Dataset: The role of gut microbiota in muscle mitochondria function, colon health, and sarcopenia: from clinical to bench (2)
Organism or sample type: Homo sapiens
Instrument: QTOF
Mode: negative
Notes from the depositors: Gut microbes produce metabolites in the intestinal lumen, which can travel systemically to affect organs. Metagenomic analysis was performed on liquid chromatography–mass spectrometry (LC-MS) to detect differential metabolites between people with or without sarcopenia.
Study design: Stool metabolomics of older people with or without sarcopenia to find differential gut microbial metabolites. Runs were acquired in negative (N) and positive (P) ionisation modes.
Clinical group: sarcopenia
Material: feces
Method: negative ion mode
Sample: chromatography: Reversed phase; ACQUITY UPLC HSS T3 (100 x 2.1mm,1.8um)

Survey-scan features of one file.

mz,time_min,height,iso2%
329.092,1.12,4.5e2,-
253.003,1.12,4.5e2,-
306.083,1.12,4.4e2,-
127.040,1.12,4.4e2,-
286.094,1.12,4.3e2,-
387.102,1.12,4.2e2,-
227.060,1.12,4.2e2,-
198.077,1.12,4.1e2,-
212.057,1.12,4.1e2,-
485.149,1.12,4.0e2,-
360.129,1.12,3.9e2,-
294.082,1.12,3.8e2,-
247.045,1.12,3.8e2,-
454.117,1.12,3.7e2,-
270.101,1.12,3.6e2,-
221.067,1.12,3.5e2,-
345.084,1.12,3.4e2,-
83.014,1.12,2.6e2,-
219.051,1.13,1.5e3,-
214.072,1.13,1.5e3,-
191.056,1.13,1.3e3,-
143.045,1.13,1.2e3,-
203.056,1.13,1.2e3,-
201.041,1.13,1.1e3,-
144.066,1.13,1.0e3,-
94.031,1.13,1.0e3,-
277.092,1.13,1.0e3,-
85.030,1.13,9.4e2,-
245.067,1.13,8.8e2,-
263.077,1.13,8.4e2,-
235.081,1.13,8.3e2,-
143.036,1.13,8.2e2,-
134.047,1.13,8.1e2,-
215.055,1.13,8.0e2,-
257.068,1.13,7.6e2,-
231.097,1.13,7.5e2,-
177.037,1.13,7.5e2,-
249.061,1.13,7.4e2,-
328.088,1.13,7.2e2,-
92.026,1.13,7.1e2,-
265.092,1.13,6.8e2,-
189.040,1.13,6.2e2,-
259.082,1.13,6.0e2,-
242.068,1.13,5.9e2,-
293.087,1.13,5.7e2,-
223.028,1.13,5.1e2,-
243.089,1.13,5.0e2,-
307.101,1.13,5.0e2,-
177.076,1.13,5.0e2,-
124.041,1.13,4.9e2,-
396.110,1.13,4.8e2,-
170.046,1.13,4.7e2,-
216.052,1.13,4.6e2,-
139.041,1.13,4.5e2,-
108.046,1.13,4.4e2,-
217.034,1.13,4.4e2,-
276.072,1.13,4.3e2,-
264.108,1.13,4.2e2,-
240.089,1.13,4.0e2,-
313.070,1.13,4.0e2,-
203.016,1.13,4.0e2,-
138.056,1.13,3.9e2,-
222.992,1.13,3.8e2,-
129.020,1.13,3.7e2,-
372.110,1.13,3.6e2,-
395.119,1.13,3.6e2,-
467.139,1.13,3.4e2,-
341.091,1.13,3.4e2,-
109.029,1.13,3.4e2,-
411.115,1.13,3.4e2,-
291.071,1.13,3.3e2,-
231.135,1.13,3.1e2,-
273.098,1.13,2.7e2,-
123.046,1.13,2.7e2,-
292.103,1.14,1.6e3,-
163.061,1.14,1.3e3,-
287.077,1.14,1.2e3,-
327.083,1.14,1.1e3,-
272.079,1.14,9.7e2,-
229.072,1.14,7.6e2,-
99.045,1.14,5.6e2,-
185.046,1.14,5.4e2,-
260.078,1.14,5.1e2,-
270.067,1.14,5.0e2,-
261.060,1.14,4.5e2,-
279.039,1.14,4.5e2,-
225.049,1.14,4.4e2,-
163.040,1.14,4.3e2,-
154.052,1.14,4.2e2,-
317.096,1.14,4.0e2,-
273.060,1.14,3.8e2,-
195.033,1.14,3.2e2,-
198.041,1.14,3.1e2,-
331.105,1.14,3.0e2,-
258.062,1.14,2.7e2,-
155.045,1.15,1.1e3,-
169.018,1.15,9.3e2,-
243.059,1.15,8.0e2,-
161.026,1.15,7.0e2,-
165.042,1.15,6.5e2,-
258.992,1.15,5.2e2,-
306.058,1.15,5.0e2,-
218.067,1.15,5.0e2,-
112.041,1.15,4.6e2,-
349.079,1.15,4.1e2,-
224.056,1.15,4.0e2,-
199.024,1.15,3.8e2,-
109.041,1.15,3.3e2,-
201.078,1.15,3.1e2,-
321.048,1.15,5.1e2,-
292.139,1.15,4.5e2,-
241.072,1.15,4.2e2,-
156.067,1.15,3.9e2,-
411.059,1.15,3.8e2,-
119.026,1.16,8.0e2,-
191.002,1.16,7.7e2,-
454.166,1.16,5.8e2,-
178.037,1.16,4.3e2,-
259.130,1.16,3.5e2,-
241.002,1.17,4.9e2,-
1036.993,1.17,3.2e2,-
173.082,1.18,1.1e3,-
358.090,1.18,8.4e2,-
314.087,1.18,5.4e2,-
238.041,1.18,4.9e2,-
167.036,1.18,4.5e2,-
268.057,1.19,7.9e2,-
553.186,1.19,6.5e2,-
229.035,1.19,5.4e2,-
238.038,1.19,5.3e2,-
288.069,1.19,4.6e2,-
270.108,1.19,4.0e2,-
393.113,1.19,3.7e2,-
69.035,1.19,3.6e2,-
260.023,1.20,7.7e2,-
284.124,1.20,4.4e2,-
140.072,1.20,4.7e2,-
404.090,1.20,3.4e2,-
182.045,1.21,5.0e2,-
232.028,1.23,1.2e3,-
128.018,1.23,6.8e2,-
82.030,1.23,4.5e2,-
222.044,1.23,3.3e2,-
120.038,1.24,5.0e2,-
270.069,1.24,4.7e2,-
145.051,1.24,3.4e2,-
283.882,1.25,1.4e3,-
281.886,1.25,1.2e3,-
194.082,1.25,1.1e3,-
247.906,1.25,1.1e3,-
239.067,1.25,4.7e2,-
321.082,1.25,4.5e2,-
240.997,1.25,4.5e2,-
296.007,1.25,3.9e2,-
285.106,1.25,3.3e2,-
175.971,1.25,2.7e2,-
164.058,1.25,7.5e2,-
285.880,1.25,4.0e2,-
206.022,1.25,3.2e2,-
99.009,1.26,5.1e2,-
197.067,1.26,3.8e2,-
343.106,1.26,3.3e2,-
352.087,1.27,3.3e2,-
218.066,1.28,5.6e2,-
403.087,1.29,9.0e2,-
119.036,1.29,4.4e2,-
424.144,1.29,2.6e2,-
267.073,1.30,1.1e3,-
227.066,1.30,9.0e2,-
165.042,1.30,8.4e2,-
217.029,1.30,4.5e2,-
263.042,1.30,3.2e2,-
130.943,1.30,3.1e2,-
153.032,1.30,1.2e3,-
288.071,1.30,4.9e2,-
341.094,1.30,3.6e2,-
260.078,1.30,3.5e2,-
325.069,1.30,2.9e2,-
123.045,1.30,2.9e2,-
233.065,1.30,2.6e2,-
197.046,1.31,8.9e2,-
289.092,1.31,5.0e2,-
350.073,1.31,4.0e2,-
303.070,1.31,2.8e2,-
147.067,1.32,1.1e3,-
247.082,1.32,2.6e2,-
340.151,1.33,9.2e2,-
185.048,1.33,3.8e2,-
270.069,1.33,3.7e2,-
229.034,1.33,3.2e2,-
298.140,1.34,3.4e2,-
269.106,1.35,1.2e3,-
210.087,1.35,4.2e2,-
248.114,1.35,3.7e2,-
223.842,1.35,2.9e2,-
275.023,1.35,8.2e2,-
160.044,1.35,4.3e2,-
252.054,1.36,6.1e2,-
241.072,1.36,4.4e2,-
258.098,1.36,4.1e2,-
